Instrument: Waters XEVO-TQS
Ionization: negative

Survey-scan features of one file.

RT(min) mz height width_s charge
6.80 160.129 1.1e7 43 -
6.80 160.065 1.0e7 41 -
6.80 159.681 1.0e7 41 -
6.80 62.019 8.3e6 10 -
6.80 61.955 7.3e6 14 -
6.80 161.986 6.6e6 33 -
6.83 132.401 2.8e7 41 -
6.83 133.233 2.8e7 18 -
6.83 136.947 2.0e7 43 -
6.83 159.809 1.2e7 88 -
6.83 137.268 1.2e7 33 -
6.83 226.982 1.0e7 24 -
6.83 224.933 1.0e7 33 -
6.83 161.602 7.8e6 33 -
6.83 61.891 6.9e6 14 -
6.83 161.730 6.8e6 45 -
6.83 61.699 6.8e6 10 -
6.83 235.307 6.1e6 8 -
6.83 227.046 5.5e6 33 -
6.83 247.665 4.8e6 27 -
6.87 61.763 1.0e7 10 -
6.87 225.125 8.6e6 37 -
6.87 134.258 8.1e6 57 -
6.87 132.273 7.7e6 18 -
6.87 160.257 7.6e6 16 -
6.87 233.322 7.1e6 14 -
6.87 161.858 6.5e6 10 -
6.87 212.767 5.1e6 24 -
6.90 134.386 3.0e7 27 -
6.90 135.282 2.6e7 14 -
6.90 132.337 2.0e7 43 -
6.90 133.297 1.9e7 18 -
6.90 136.499 1.7e7 18 -
6.90 159.553 1.0e7 20 -
6.90 236.908 9.6e6 73 -
6.90 224.421 6.9e6 22 -
6.90 157.312 6.3e6 16 -
6.93 313.297 5.4e6 10 -
6.93 322.710 5.1e6 14 -
6.97 255.861 1.1e7 61 -
